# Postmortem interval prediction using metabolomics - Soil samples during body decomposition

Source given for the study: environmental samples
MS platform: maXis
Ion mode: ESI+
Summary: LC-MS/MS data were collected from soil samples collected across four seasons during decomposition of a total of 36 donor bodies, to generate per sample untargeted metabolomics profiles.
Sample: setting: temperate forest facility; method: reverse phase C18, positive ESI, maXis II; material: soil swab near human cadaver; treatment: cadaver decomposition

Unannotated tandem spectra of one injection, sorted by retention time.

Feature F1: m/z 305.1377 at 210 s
305.136 = 999 / 99.049 = 90 / 275.042 = 87 /
303.025 = 73 / 269.121 = 72 / 289.286 = 70 /
265.112 = 69 / 289.148 = 60 / 241.117 = 59 /
261.133 = 58 / 249.178 = 56 / 284.027 = 54 /
199.051 = 53 / 155.061 = 52 / 181.042 = 52 /
197.009 = 49 / 183.096 = 48 / 283.003 = 48 /
212.108 = 44 / 241.051 = 43 / 138.068 = 42 /
162.092 = 36

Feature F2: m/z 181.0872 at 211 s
123.044 = 999 / 105.035 = 736 / 156.142 = 479 /
159.971 = 234 / 96.085 = 167 / 177.988 = 165 /
89.942 = 162 / 154.117 = 156 / 121.106 = 153 /
137.061 = 153 / 141.044 = 139 / 97.968 = 130 /
163.077 = 107

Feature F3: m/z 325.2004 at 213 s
325.199 = 999 / 323.140 = 173 / 307.202 = 164 /
305.160 = 147 / 289.234 = 142 / 307.104 = 133 /
310.208 = 133 / 116.080 = 118 / 309.168 = 118 /
243.091 = 116 / 291.186 = 113 / 137.103 = 107 /
217.124 = 104 / 226.136 = 100 / 281.201 = 98 /
211.109 = 96 / 171.089 = 91 / 209.120 = 91 /
212.014 = 91 / 245.124 = 91 / 264.170 = 91 /
181.122 = 87

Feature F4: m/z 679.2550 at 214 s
365.137 = 999 / 337.105 = 445 / 366.137 = 211 /
338.112 = 92 / 367.150 = 53 / 363.181 = 45 /
335.180 = 43

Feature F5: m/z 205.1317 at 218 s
205.133 = 999 / 145.098 = 280 / 173.042 = 259 /
187.131 = 242 / 187.160 = 226

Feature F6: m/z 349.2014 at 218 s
347.157 = 999 / 245.122 = 701 / 347.209 = 496 /
347.248 = 461 / 99.065 = 438 / 197.087 = 362 /
113.103 = 345 / 99.118 = 339 / 251.163 = 333 /
335.019 = 321 / 327.121 = 315 / 329.334 = 298 /
285.159 = 280 / 107.051 = 269 / 141.054 = 269 /
182.055 = 269 / 209.139 = 257 / 311.235 = 257 /
257.196 = 251 / 333.293 = 245 / 149.059 = 239 /
207.143 = 228

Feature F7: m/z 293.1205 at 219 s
293.120 = 999 / 229.107 = 214 / 145.066 = 172 /
273.181 = 165 / 233.086 = 161 / 277.210 = 159 /
249.051 = 151 / 275.188 = 151 / 277.126 = 136 /
253.139 = 132 / 262.074 = 130 / 81.027 = 128 /
212.077 = 126 / 277.179 = 126 / 190.081 = 124 /
197.007 = 124 / 291.080 = 121 / 232.075 = 119 /
285.048 = 119 / 291.193 = 119 / 139.073 = 111 /
250.070 = 109

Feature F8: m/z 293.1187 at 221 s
293.117 = 999 / 277.122 = 977 / 211.077 = 723 /
253.084 = 501 / 249.076 = 342 / 259.099 = 278 /
231.117 = 270 / 173.069 = 225 / 207.185 = 200 /
291.134 = 198 / 219.043 = 195 / 247.175 = 192 /
291.160 = 184 / 168.050 = 175 / 178.083 = 175 /
253.118 = 175 / 188.123 = 173 / 244.088 = 167 /
167.063 = 153 / 262.114 = 153 / 237.050 = 150 /
251.114 = 150

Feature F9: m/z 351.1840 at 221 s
351.188 = 999 / 349.196 = 798 / 349.167 = 762 /
274.087 = 181 / 178.024 = 179 / 339.970 = 176 /
211.134 = 172 / 253.142 = 158 / 261.101 = 158 /
326.037 = 156 / 151.106 = 151 / 308.081 = 149 /
191.115 = 140 / 169.066 = 131 / 225.101 = 131 /
223.106 = 127 / 305.242 = 127 / 99.079 = 124 /
175.071 = 115 / 335.213 = 115 / 153.075 = 113 /
248.129 = 113

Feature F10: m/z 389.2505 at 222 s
389.252 = 999 / 369.122 = 195 / 245.140 = 174 /
351.130 = 137 / 373.139 = 122 / 373.161 = 107 /
262.055 = 98 / 231.079 = 89 / 291.116 = 87 /
149.048 = 80 / 372.173 = 77 / 337.094 = 72 /
387.215 = 71 / 198.016 = 70 / 177.130 = 69 /
371.108 = 69 / 305.087 = 67 / 149.024 = 62 /
164.065 = 62 / 279.103 = 61 / 137.057 = 60 /
353.195 = 60

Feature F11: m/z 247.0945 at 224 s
247.093 = 999 / 189.140 = 174 / 229.154 = 169 /
219.132 = 147 / 193.156 = 142 / 153.091 = 133 /
231.093 = 109 / 219.019 = 95 / 203.049 = 76 /
145.088 = 52 / 159.897 = 52 / 100.930 = 49

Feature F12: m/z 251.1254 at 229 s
251.126 = 999 / 141.090 = 160 / 119.079 = 155 /
209.098 = 155 / 244.932 = 144 / 215.022 = 121 /
233.078 = 118 / 194.094 = 115 / 193.152 = 110 /
127.075 = 92 / 177.055 = 81 / 215.186 = 76 /
233.162 = 71

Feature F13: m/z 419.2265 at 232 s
127.039 = 999 / 103.040 = 421 / 145.050 = 377 /
271.084 = 217 / 289.095 = 161 / 187.059 = 116 /
419.226 = 111 / 99.046 = 96 / 253.072 = 83 /
317.194 = 75 / 109.031 = 62 / 128.034 = 58 /
401.228 = 52 / 272.091 = 51 / 163.058 = 48 /
97.027 = 36 / 233.081 = 35 / 213.104 = 30 /
399.208 = 27 / 111.108 = 26 / 317.148 = 26 /
85.027 = 26

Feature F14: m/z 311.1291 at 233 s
211.074 = 999 / 212.081 = 281 / 311.133 = 221 /
293.119 = 208 / 225.104 = 116 / 309.169 = 93 /
237.090 = 75 / 189.117 = 66 / 289.068 = 65 /
165.070 = 61 / 222.074 = 56 / 245.174 = 51 /
293.177 = 51 / 260.116 = 50 / 209.156 = 48 /
227.074 = 47 / 168.054 = 45 / 183.081 = 44 /
223.127 = 44 / 295.162 = 43 / 133.060 = 42 /
252.188 = 42

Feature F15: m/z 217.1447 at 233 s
179.002 = 999 / 107.087 = 959 / 196.998 = 946 /
106.027 = 920 / 195.059 = 894 / 215.024 = 894 /
169.067 = 881 / 99.079 = 841 / 93.050 = 828 /
97.065 = 736 / 153.127 = 592 / 183.103 = 552 /
136.954 = 526 / 135.101 = 487 / 160.988 = 487 /
135.120 = 460 / 204.764 = 250 / 113.094 = 237

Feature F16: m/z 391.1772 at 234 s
245.137 = 999 / 373.215 = 921 / 389.184 = 875 /
373.240 = 626 / 203.134 = 589 / 171.105 = 543 /
157.091 = 493 / 355.214 = 469 / 217.128 = 451 /
373.156 = 401 / 143.061 = 382 / 227.102 = 382 /
129.094 = 364 / 200.121 = 341 / 177.111 = 332 /
189.111 = 318 / 372.161 = 304 / 175.100 = 295 /
374.232 = 290 / 231.139 = 286 / 276.122 = 281 /
375.229 = 272

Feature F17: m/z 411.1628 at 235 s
409.207 = 999 / 291.127 = 591 / 165.131 = 537 /
169.088 = 537 / 209.124 = 503 / 307.120 = 503 /
308.115 = 503 / 395.168 = 503 / 351.144 = 469 /
315.141 = 462 / 174.062 = 449 / 393.259 = 449 /
167.065 = 442 / 391.220 = 415 / 409.252 = 415 /
131.086 = 387 / 292.086 = 360 / 235.060 = 353 /
357.211 = 353 / 95.049 = 340 / 107.088 = 340 /
197.158 = 340

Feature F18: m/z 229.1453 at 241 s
229.148 = 999 / 207.026 = 433 / 163.095 = 277 /
148.992 = 210 / 173.121 = 204 / 205.025 = 191 /
192.109 = 181 / 119.088 = 178 / 212.147 = 153 /
108.086 = 146 / 212.087 = 76 / 149.062 = 51

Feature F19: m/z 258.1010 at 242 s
163.074 = 999 / 197.012 = 657 / 164.076 = 601 /
215.025 = 543 / 160.995 = 366 / 179.003 = 354 /
240.134 = 330 / 105.036 = 325 / 209.073 = 318 /
164.051 = 250 / 191.066 = 250 / 239.129 = 228 /
106.038 = 218 / 255.047 = 218 / 239.168 = 187 /
241.148 = 182 / 199.020 = 175 / 238.005 = 175 /
239.227 = 175 / 179.184 = 160 / 221.173 = 155 /
211.030 = 145

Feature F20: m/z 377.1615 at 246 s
258.097 = 999 / 295.087 = 360 / 215.021 = 230 /
160.993 = 164 / 277.074 = 160 / 360.240 = 159 /
149.060 = 141 / 158.082 = 120 / 197.014 = 119 /
375.188 = 119 / 313.097 = 118 / 296.088 = 110 /
191.037 = 102 / 375.232 = 99 / 179.004 = 97 /
258.051 = 97 / 197.074 = 95 / 255.045 = 94 /
201.114 = 93 / 277.149 = 91 / 105.025 = 90 /
163.119 = 88

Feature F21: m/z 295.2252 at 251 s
277.223 = 999 / 278.221 = 446 / 279.212 = 297 /
179.135 = 265 / 151.085 = 262 / 97.097 = 189 /
163.143 = 173 / 235.059 = 173 / 121.092 = 170 /
207.117 = 154 / 107.088 = 149 / 161.138 = 149 /
177.064 = 149 / 191.084 = 149 / 161.110 = 146 /
186.130 = 146 / 214.124 = 146 / 111.107 = 140 /
189.091 = 140 / 277.133 = 140 / 175.145 = 138 /
93.068 = 132

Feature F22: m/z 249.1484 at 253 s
249.149 = 999 / 107.090 = 109 / 113.056 = 105 /
186.127 = 97 / 230.085 = 90 / 173.109 = 77 /
197.028 = 77 / 159.118 = 69 / 198.017 = 62 /
231.170 = 49 / 237.086 = 39 / 211.042 = 34 /
215.187 = 32

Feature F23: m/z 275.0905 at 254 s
275.093 = 999 / 157.089 = 342 / 101.097 = 214 /
227.151 = 210 / 259.050 = 177 / 271.115 = 168 /
218.072 = 151 / 273.057 = 151 / 230.161 = 138 /
97.065 = 125 / 259.235 = 59

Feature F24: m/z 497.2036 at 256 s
259.096 = 999 / 261.109 = 591 / 259.059 = 135 /
260.101 = 101 / 260.075 = 72 / 262.113 = 72 /
377.157 = 50 / 495.251 = 44 / 212.089 = 41 /
337.102 = 41 / 437.162 = 38 / 265.029 = 36 /
419.117 = 34 / 292.077 = 32 / 259.152 = 31 /
151.024 = 30 / 267.167 = 28 / 453.242 = 28 /
205.065 = 27 / 316.165 = 27 / 437.190 = 26 /
349.122 = 25

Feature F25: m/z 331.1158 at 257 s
149.059 = 999 / 331.120 = 288 / 249.189 = 255 /
267.190 = 159 / 314.278 = 153 / 315.133 = 146 /
313.208 = 126 / 277.210 = 107 / 150.056 = 101 /
112.094 = 100 / 219.164 = 100 / 119.082 = 95 /
191.081 = 95 / 295.184 = 94 / 199.094 = 90 /
237.040 = 90 / 211.127 = 87 / 95.084 = 84 /
229.042 = 84 / 329.175 = 84 / 105.032 = 79 /
169.098 = 77

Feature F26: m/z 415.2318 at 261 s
227.124 = 999 / 235.138 = 941 / 189.114 = 776 /
171.099 = 743 / 382.163 = 693 / 93.062 = 619 /
143.104 = 611 / 172.106 = 570 / 163.072 = 545 /
175.050 = 545 / 337.183 = 545 / 163.043 = 537 /
176.115 = 537 / 399.229 = 537 / 277.220 = 528 /
125.094 = 504 / 397.165 = 504 / 413.260 = 504 /
97.089 = 496 / 206.165 = 479 / 294.168 = 479 /
327.106 = 479

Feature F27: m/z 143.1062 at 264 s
122.001 = 999

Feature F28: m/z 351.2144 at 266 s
351.219 = 999 / 349.200 = 320 / 171.104 = 98 /
313.217 = 90 / 295.237 = 89 / 93.071 = 88 /
211.131 = 79 / 297.229 = 79 / 334.193 = 77 /
229.130 = 75 / 222.085 = 68 / 333.186 = 65 /
335.197 = 65 / 315.206 = 64 / 107.050 = 56 /
175.062 = 54 / 197.082 = 51 / 221.111 = 51 /
316.055 = 50 / 327.155 = 50 / 211.064 = 46 /
305.167 = 46

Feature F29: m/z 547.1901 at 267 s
337.105 = 999 / 338.109 = 175 / 233.078 = 111 /
234.075 = 43 / 338.059 = 33 / 339.110 = 32 /
261.110 = 27 / 529.313 = 25 / 363.291 = 25 /
339.217 = 24 / 307.151 = 23 / 89.059 = 23 /
348.188 = 23 / 291.129 = 22

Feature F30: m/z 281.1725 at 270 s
225.085 = 999 / 211.076 = 941 / 125.091 = 915 /
239.092 = 781 / 227.140 = 604 / 93.072 = 588 /
177.059 = 588 / 85.099 = 579 / 265.251 = 487 /
197.051 = 479 / 263.131 = 470 / 165.071 = 453 /
251.142 = 437 / 178.132 = 411 / 245.075 = 411 /
247.217 = 411 / 105.034 = 403 / 279.115 = 403 /
223.082 = 395 / 212.049 = 378 / 246.054 = 378 /
213.090 = 369

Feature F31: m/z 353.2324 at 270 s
351.212 = 999 / 255.141 = 218 / 351.156 = 211 /
205.028 = 162 / 97.065 = 155 / 165.087 = 152 /
195.102 = 150 / 261.183 = 148 / 316.204 = 148 /
211.075 = 145 / 230.134 = 143 / 291.050 = 143 /
94.070 = 123 / 193.126 = 119 / 277.176 = 114 /
333.136 = 114 / 318.164 = 109 / 213.058 = 104 /
135.082 = 102 / 294.193 = 99 / 294.259 = 97 /
329.130 = 94

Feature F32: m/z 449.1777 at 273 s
449.177 = 999 / 429.247 = 531 / 149.062 = 231 /
447.265 = 180 / 447.226 = 171 / 411.237 = 170 /
245.126 = 131 / 241.140 = 128 / 150.068 = 125 /
227.124 = 112 / 421.169 = 102 / 429.144 = 102 /
117.091 = 98 / 245.089 = 97 / 430.244 = 97 /
193.042 = 93 / 203.127 = 92 / 447.176 = 90 /
238.078 = 88 / 353.091 = 81 / 341.106 = 80 /
431.222 = 80

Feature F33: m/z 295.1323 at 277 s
211.073 = 999 / 295.129 = 454 / 212.077 = 277 /
277.210 = 161 / 237.091 = 129 / 183.078 = 72 /
95.088 = 72 / 293.179 = 69 / 215.023 = 63 /
165.069 = 62 / 259.175 = 61 / 78.036 = 58 /
279.234 = 51 / 210.969 = 48 / 107.041 = 43 /
236.208 = 42 / 155.090 = 39 / 193.070 = 38 /
189.097 = 37 / 189.117 = 36 / 191.108 = 36 /
177.166 = 35

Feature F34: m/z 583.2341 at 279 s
583.239 = 999 / 463.178 = 222 / 267.154 = 212 /
523.217 = 153 / 365.137 = 143 / 581.181 = 118 /
337.115 = 113 / 319.024 = 106 / 403.180 = 105 /
157.100 = 101 / 581.265 = 94 / 580.342 = 92 /
249.096 = 90 / 347.170 = 87 / 545.328 = 86 /
321.164 = 85 / 365.031 = 85 / 245.130 = 82 /
463.131 = 81 / 581.323 = 77 / 365.082 = 74 /
161.028 = 71

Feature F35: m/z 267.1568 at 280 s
267.155 = 999 / 119.088 = 208 / 251.220 = 171 /
251.167 = 160 / 133.108 = 150 / 221.121 = 130 /
248.133 = 115 / 249.117 = 115 / 241.127 = 111 /
218.993 = 100 / 233.200 = 97 / 247.238 = 89 /
231.141 = 87 / 257.122 = 78 / 163.116 = 76 /
179.146 = 59 / 146.847 = 43 / 159.158 = 43 /
211.081 = 28

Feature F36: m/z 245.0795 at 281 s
121.075 = 999 / 226.141 = 999 / 128.086 = 960 /
131.064 = 903 / 217.070 = 730 / 203.025 = 653 /
229.114 = 500

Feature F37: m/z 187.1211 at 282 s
187.120 = 999 / 162.006 = 383 / 111.047 = 292 /
116.099 = 213 / 164.894 = 207 / 123.018 = 191 /
109.098 = 133

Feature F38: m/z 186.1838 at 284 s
181.953 = 999 / 117.934 = 656 / 156.073 = 656 /
111.117 = 585 / 163.937 = 505 / 181.125 = 444

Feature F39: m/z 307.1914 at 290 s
289.181 = 999 / 189.119 = 420 / 159.088 = 331 /
305.142 = 313 / 176.086 = 308 / 107.051 = 299 /
175.074 = 280 / 163.073 = 261 / 305.247 = 261 /
159.119 = 252 / 147.045 = 243 / 197.097 = 238 /
173.080 = 229 / 227.057 = 229 / 154.099 = 224 /
199.081 = 224 / 287.156 = 219 / 283.015 = 215 /
149.130 = 191 / 193.113 = 187 / 291.199 = 187 /
264.178 = 182

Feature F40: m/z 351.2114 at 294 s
351.208 = 999 / 349.206 = 170 / 259.201 = 163 /
163.079 = 132 / 335.169 = 132 / 247.077 = 127 /
291.124 = 125 / 311.138 = 125 / 175.144 = 118 /
225.112 = 112 / 294.146 = 112 / 332.219 = 103 /
333.240 = 101 / 117.072 = 100 / 96.078 = 94 /
111.121 = 90 / 260.232 = 89 / 315.202 = 89 /
270.148 = 87 / 221.164 = 85 / 274.208 = 85 /
200.130 = 81

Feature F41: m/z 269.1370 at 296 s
165.166 = 999 / 229.064 = 777 / 179.140 = 703 /
206.998 = 647 / 95.076 = 629 / 169.126 = 574 /
236.065 = 546 / 241.208 = 546 / 207.220 = 500 /
177.100 = 472 / 252.207 = 472 / 93.076 = 453 /
267.130 = 453 / 233.076 = 426 / 191.145 = 370 /
149.090 = 361 / 223.167 = 352 / 267.164 = 352 /
211.075 = 342 / 185.120 = 315 / 251.202 = 241 /
167.072 = 204

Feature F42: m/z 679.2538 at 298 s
365.134 = 999 / 337.105 = 480 / 366.138 = 225 /
338.107 = 126 / 367.165 = 24 / 367.196 = 24 /
335.224 = 22 / 365.019 = 20

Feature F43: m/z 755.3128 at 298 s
755.306 = 999 / 695.300 = 113 / 635.253 = 100 /
695.252 = 76 / 195.111 = 75 / 193.102 = 64 /
373.196 = 58 / 697.303 = 57 / 696.289 = 55 /
455.215 = 54 / 575.234 = 51 / 365.113 = 46 /
264.122 = 44 / 365.152 = 43 / 249.157 = 42 /
516.233 = 39 / 167.080 = 38 / 277.164 = 38 /
209.134 = 38 / 752.355 = 37 / 361.181 = 36 /
329.979 = 35

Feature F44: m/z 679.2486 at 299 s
365.137 = 999 / 337.101 = 460 / 366.138 = 240 /
338.105 = 113 / 336.989 = 33 / 227.127 = 32 /
337.208 = 30 / 335.222 = 25 / 677.401 = 24 /
677.270 = 24 / 365.029 = 23

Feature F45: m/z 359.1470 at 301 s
163.074 = 999 / 147.045 = 230 / 164.071 = 169 /
191.072 = 116 / 161.087 = 113 / 179.106 = 112 /
323.218 = 103 / 212.093 = 98 / 181.126 = 93 /
340.227 = 91 / 149.063 = 87 / 241.138 = 87 /
211.098 = 85 / 341.197 = 81 / 317.209 = 79 /
275.066 = 77 / 105.026 = 68 / 125.100 = 67 /
229.210 = 67 / 111.082 = 66 / 211.067 = 65 /
219.063 = 64

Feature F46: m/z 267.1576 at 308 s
267.157 = 999 / 265.249 = 131 / 95.086 = 109 /
250.162 = 102 / 185.093 = 80 / 225.184 = 80 /
250.184 = 78 / 223.055 = 73 / 248.139 = 71 /
167.091 = 67 / 216.042 = 64 / 221.118 = 60 /
233.191 = 60 / 251.210 = 60 / 265.141 = 55 /
168.144 = 46 / 263.016 = 44 / 176.994 = 41 /
183.107 = 38

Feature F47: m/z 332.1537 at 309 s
149.062 = 999 / 317.215 = 173 / 316.128 = 159 /
294.206 = 153 / 150.065 = 130 / 315.243 = 126 /
257.079 = 119 / 269.167 = 117 / 189.107 = 110 /
166.140 = 108 / 315.133 = 108 / 155.105 = 103 /
278.238 = 101 / 315.088 = 101 / 167.110 = 90 /
111.108 = 88 / 123.114 = 85 / 330.219 = 83 /
155.063 = 76 / 221.135 = 74 / 295.226 = 72 /
197.114 = 61

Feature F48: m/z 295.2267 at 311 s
279.228 = 999 / 95.091 = 796 / 277.210 = 569 /
277.128 = 488 / 279.185 = 407 / 179.144 = 383 /
121.084 = 314 / 147.081 = 308 / 278.211 = 308 /
109.100 = 296 / 201.123 = 296 / 251.243 = 296 /
247.124 = 290 / 207.141 = 285 / 287.763 = 285 /
239.061 = 279 / 139.121 = 256 / 145.054 = 256 /
293.221 = 256 / 183.098 = 250 / 209.152 = 250 /
195.163 = 244

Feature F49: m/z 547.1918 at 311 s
337.107 = 999 / 233.077 = 300 / 338.109 = 223 /
545.316 = 67 / 261.109 = 62 / 262.123 = 42 /
217.134 = 38 / 279.120 = 35 / 339.101 = 35 /
335.231 = 35 / 251.219 = 33 / 209.085 = 33 /
311.147 = 33 / 151.081 = 32 / 337.220 = 32 /
351.128 = 32 / 459.270 = 31 / 242.130 = 30 /
469.226 = 30 / 529.295 = 30 / 182.082 = 29 /
338.183 = 27

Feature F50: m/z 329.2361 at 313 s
265.219 = 999 / 293.210 = 517 / 295.214 = 377 /
149.067 = 364 / 327.212 = 351 / 125.102 = 318 /
275.201 = 309 / 168.097 = 292 / 193.117 = 288 /
131.083 = 271 / 136.086 = 254 / 181.074 = 245 /
135.062 = 233 / 155.107 = 233 / 173.107 = 233 /
141.123 = 224 / 187.152 = 224 / 165.054 = 220 /
201.105 = 216 / 318.175 = 216 / 291.231 = 207 /
215.109 = 190

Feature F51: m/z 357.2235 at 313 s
163.077 = 999 / 179.071 = 899 / 355.276 = 386 /
355.172 = 192 / 121.032 = 188 / 177.023 = 140 /
149.136 = 136 / 153.130 = 126 / 340.312 = 126 /
205.172 = 116 / 271.085 = 116 / 185.049 = 112 /
124.124 = 104 / 165.096 = 104 / 341.219 = 102 /
169.116 = 94 / 299.249 = 94 / 303.197 = 94 /
353.196 = 94 / 160.993 = 88 / 163.029 = 88 /
355.202 = 86

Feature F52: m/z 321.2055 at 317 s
321.205 = 999 / 319.164 = 159 / 185.079 = 142 /
166.093 = 115 / 259.100 = 113 / 274.157 = 108 /
247.158 = 93 / 319.191 = 93 / 121.050 = 91 /
199.137 = 91 / 190.942 = 85 / 288.210 = 79 /
305.165 = 76 / 145.099 = 74 / 249.036 = 70 /
220.067 = 68 / 263.230 = 68 / 268.206 = 68 /
291.159 = 68 / 319.230 = 68 / 200.796 = 64 /
279.128 = 64

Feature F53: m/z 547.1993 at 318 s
337.104 = 999 / 338.106 = 183 / 545.322 = 112 /
233.088 = 62 / 365.139 = 57 / 339.097 = 56 /
233.056 = 49 / 201.114 = 41 / 234.093 = 41 /
413.223 = 38 / 193.087 = 35 / 339.126 = 33 /
545.252 = 33 / 245.139 = 32 / 309.168 = 32 /
338.057 = 32 / 337.936 = 31 / 369.232 = 31 /
213.117 = 29 / 487.284 = 29 / 509.302 = 29 /
129.102 = 28

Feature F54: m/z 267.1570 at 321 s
251.200 = 999 / 123.118 = 564 / 217.076 = 490 /
265.189 = 453 / 223.157 = 407 / 249.152 = 398 /
265.151 = 370 / 155.109 = 361 / 141.066 = 185 /
102.925 = 166 / 166.919 = 166 / 211.767 = 166

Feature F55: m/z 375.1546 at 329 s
149.057 = 999 / 105.032 = 235 / 315.127 = 162 /
225.168 = 133 / 263.249 = 127 / 163.036 = 123 /
137.124 = 102 / 306.212 = 100 / 357.241 = 92 /
373.177 = 90 / 333.194 = 81 / 283.239 = 75 /
301.225 = 75 / 341.218 = 75 / 322.238 = 71 /
181.053 = 67 / 367.180 = 67 / 163.081 = 64 /
357.099 = 64 / 106.037 = 56 / 127.068 = 40 /
353.261 = 40

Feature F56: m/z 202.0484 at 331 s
202.052 = 999 / 85.103 = 189 / 95.087 = 64 /
148.040 = 34

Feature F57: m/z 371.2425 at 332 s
371.239 = 999 / 189.111 = 102 / 97.102 = 79 /
227.128 = 51 / 190.116 = 39 / 351.261 = 38 /
95.082 = 35 / 369.299 = 33 / 127.113 = 33 /
171.110 = 31 / 227.054 = 29 / 179.096 = 27 /
290.232 = 27 / 98.107 = 27 / 149.036 = 27 /
125.080 = 25 / 277.191 = 24 / 341.198 = 24 /
369.194 = 24 / 162.060 = 24 / 117.072 = 23 /
149.063 = 23

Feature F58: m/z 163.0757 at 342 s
163.078 = 999 / 119.052 = 232 / 105.037 = 148 /
106.031 = 56

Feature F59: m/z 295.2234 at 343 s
295.220 = 999 / 277.220 = 227 / 293.160 = 191 /
137.032 = 155 / 293.205 = 155 / 125.135 = 151 /
141.115 = 142 / 279.236 = 125 / 261.208 = 119 /
279.210 = 119 / 188.144 = 108 / 219.208 = 108 /
112.082 = 102 / 113.101 = 96 / 293.111 = 91 /
272.053 = 89 / 197.143 = 79 / 265.197 = 79 /
237.202 = 77 / 202.784 = 38 / 271.189 = 38 /
277.764 = 36

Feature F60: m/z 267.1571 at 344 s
251.198 = 999 / 97.103 = 816 / 109.101 = 676 /
210.117 = 666 / 108.087 = 655 / 240.223 = 612 /
162.106 = 569 / 149.094 = 548 / 248.078 = 526 /
142.132 = 473 / 240.161 = 462 / 131.087 = 322 /
189.966 = 226 / 249.246 = 172

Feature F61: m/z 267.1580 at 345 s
163.084 = 999 / 229.200 = 956 / 205.206 = 927 /
251.182 = 927 / 141.128 = 912 / 197.140 = 840 /
125.133 = 739 / 105.068 = 710 / 240.085 = 666 /
166.136 = 319 / 115.876 = 261

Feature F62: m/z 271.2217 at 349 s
95.088 = 999 / 253.178 = 976 / 139.096 = 963 /
161.139 = 799 / 109.107 = 775 / 217.195 = 775 /
122.104 = 705 / 254.208 = 705 / 209.195 = 694 /
191.086 = 681 / 216.173 = 670 / 235.209 = 670 /
81.069 = 658 / 158.128 = 647 / 149.053 = 623 /
236.206 = 623 / 149.026 = 587 / 111.114 = 540 /
165.168 = 540 / 207.204 = 529 / 218.206 = 505 /
253.223 = 505

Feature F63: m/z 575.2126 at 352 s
337.105 = 999 / 261.112 = 360 / 365.132 = 250 /
262.114 = 188 / 338.103 = 142 / 573.340 = 72 /
573.238 = 63 / 345.211 = 55 / 171.129 = 51 /
252.144 = 47 / 257.134 = 47 / 177.122 = 43 /
560.300 = 43 / 231.084 = 42 / 264.172 = 42 /
271.236 = 42 / 560.217 = 42 / 262.023 = 41 /
261.057 = 40 / 127.026 = 40 / 439.187 = 39 /
263.124 = 38
